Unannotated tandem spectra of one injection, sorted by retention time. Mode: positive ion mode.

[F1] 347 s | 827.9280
peakList = {809.591: 100, 184.073: 46, 654.550: 8, 525.364: 7, 185.076: 6}

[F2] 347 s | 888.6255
peakList = {628.539: 100, 830.571: 49, 627.538: 25, 184.073: 12, 341.306: 7, 705.571: 5, 705.587: 4, 342.308: 3, 871.563: 3, 342.320: 2, 362.284: 2}

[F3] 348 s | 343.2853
peakList = {184.074: 100, 264.271: 78, 343.289: 24, 125.001: 13, 86.099: 8, 163.076: 6, 98.985: 4, 57.080: 4, 104.108: 3, 95.091: 3, 82.076: 2, 82.067: 2}

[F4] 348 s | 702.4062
peakList = {184.074: 100, 576.503: 30, 371.102: 13, 125.004: 5}

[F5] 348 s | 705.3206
peakList = {184.074: 100, 185.077: 25, 125.001: 5, 186.078: 5, 686.568: 3, 86.098: 3}

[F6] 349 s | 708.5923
peakList = {184.075: 100, 708.585: 99, 186.080: 41, 185.076: 32, 657.519: 20, 379.283: 20, 187.083: 9, 293.214: 9, 409.254: 8, 649.529: 7, 706.591: 6, 188.081: 4, 184.096: 4, 393.263: 4, 393.277: 3, 673.499: 3, 125.001: 3, 147.119: 3}

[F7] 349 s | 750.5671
peakList = {750.567: 100, 184.074: 28, 578.524: 14, 577.522: 1, 748.170: 1, 359.260: 1, 125.000: 1, 392.295: 1}

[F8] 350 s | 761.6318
peakList = {703.579: 100, 184.074: 37, 576.507: 31, 761.623: 9, 743.595: 4, 620.472: 3, 505.335: 2, 575.500: 2}

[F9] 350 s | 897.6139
peakList = {703.575: 100, 184.073: 22, 897.606: 17}

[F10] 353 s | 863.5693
peakList = {603.536: 100, 845.620: 17, 863.570: 14, 521.515: 13, 678.554: 8, 520.510: 5, 264.269: 4, 184.073: 4, 806.570: 3, 265.273: 3}

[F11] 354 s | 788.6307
peakList = {603.538: 100, 647.506: 12}

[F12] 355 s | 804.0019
peakList = {603.534: 100, 745.568: 9, 184.074: 8, 631.500: 6, 339.294: 6, 265.249: 4, 788.604: 3, 763.467: 3, 647.514: 3, 743.594: 3, 493.392: 2, 603.588: 2, 505.346: 2, 277.219: 2}

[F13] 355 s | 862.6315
peakList = {862.636: 100, 677.555: 42, 605.477: 10, 827.250: 9, 535.398: 9, 589.372: 9, 844.634: 9, 520.515: 8, 827.616: 8, 293.212: 7, 627.537: 7, 844.599: 5, 602.521: 4, 262.060: 4, 264.274: 3, 563.356: 3, 589.413: 2, 520.488: 2}

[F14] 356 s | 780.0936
peakList = {577.523: 100, 184.074: 88, 606.556: 37, 184.090: 21, 577.544: 18, 185.074: 10, 86.097: 7}

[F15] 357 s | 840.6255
peakList = {782.573: 100, 655.560: 67, 184.073: 20, 654.554: 14, 653.551: 13, 627.542: 5, 823.582: 3, 822.570: 2, 822.619: 2}

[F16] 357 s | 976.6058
peakList = {782.571: 100, 976.604: 18, 184.073: 10}

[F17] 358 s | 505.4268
peakList = {445.374: 100, 505.427: 83, 403.354: 68, 167.071: 18, 137.060: 14, 165.091: 12, 463.385: 12, 59.066: 10, 127.036: 10, 427.360: 8, 399.379: 8, 179.105: 5, 165.108: 3, 123.082: 3, 417.371: 3, 179.074: 3, 277.215: 2, 262.251: 2}

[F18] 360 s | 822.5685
peakList = {822.570: 100, 627.541: 27, 623.509: 16, 764.521: 9, 505.356: 4, 341.310: 4, 493.393: 4, 805.606: 3, 764.565: 3, 787.638: 3, 184.074: 3, 615.494: 3, 603.544: 3, 601.521: 2, 769.606: 2, 277.215: 2, 617.521: 2, 653.541: 2}

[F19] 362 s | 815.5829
peakList = {630.549: 100, 628.540: 26, 629.545: 23, 674.526: 13, 797.600: 10, 184.074: 7, 342.311: 5, 757.557: 4, 343.308: 3, 812.989: 3, 341.301: 2, 627.529: 2, 207.054: 2, 813.036: 2}

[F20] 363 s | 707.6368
peakList = {184.074: 100, 185.077: 30, 186.078: 13, 125.000: 3}

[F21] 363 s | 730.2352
peakList = {184.073: 100, 727.584: 7, 185.076: 6, 125.001: 3, 727.284: 3, 668.506: 3, 166.061: 2, 711.573: 2}

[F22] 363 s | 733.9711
peakList = {184.074: 100, 185.076: 17, 125.000: 5, 731.238: 2, 86.098: 2}

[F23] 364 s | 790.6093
peakList = {605.543: 100, 732.555: 51, 649.521: 36, 604.540: 24, 184.073: 14, 603.535: 13}

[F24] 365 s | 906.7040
peakList = {629.552: 100, 889.583: 13, 906.693: 10, 627.544: 2}

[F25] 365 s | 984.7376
peakList = {984.732: 100, 790.574: 24, 467.374: 5, 521.382: 5, 629.553: 4, 589.477: 3, 966.730: 3, 313.272: 2, 613.480: 2, 184.074: 2, 467.387: 1, 948.721: 1, 824.605: 1, 519.412: 1, 686.439: 1, 207.128: 1, 615.500: 1, 629.536: 1}

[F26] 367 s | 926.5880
peakList = {732.556: 100, 926.591: 25, 184.074: 14}

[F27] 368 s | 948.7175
peakList = {948.711: 100, 603.469: 10, 293.210: 10, 913.660: 9, 559.388: 7, 895.678: 5, 521.353: 5, 773.559: 5, 463.340: 4, 605.479: 4, 930.712: 4, 813.621: 4, 367.244: 4, 897.708: 3, 913.689: 3, 657.424: 3, 289.180: 3, 587.461: 3}

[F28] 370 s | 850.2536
peakList = {850.252: 100, 355.072: 72, 371.102: 44, 445.123: 27, 429.089: 24, 341.020: 17, 815.215: 15, 281.054: 14, 267.001: 10, 297.083: 9, 503.109: 6, 223.063: 6, 519.138: 6, 577.125: 5, 415.034: 3, 221.087: 3, 285.010: 2, 503.133: 2}

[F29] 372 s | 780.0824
peakList = {184.074: 100, 759.576: 44, 758.572: 29, 760.571: 15, 125.001: 14, 760.590: 6, 759.554: 6, 496.344: 4}

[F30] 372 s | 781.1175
peakList = {184.074: 100, 597.479: 65, 760.570: 42, 721.485: 41, 575.523: 30, 597.494: 28, 759.555: 14, 86.099: 12, 125.003: 11, 597.518: 6}

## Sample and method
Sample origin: Rattus norvegicus
Material: mammary gland fat pad
Method: QTOF positive mode
Data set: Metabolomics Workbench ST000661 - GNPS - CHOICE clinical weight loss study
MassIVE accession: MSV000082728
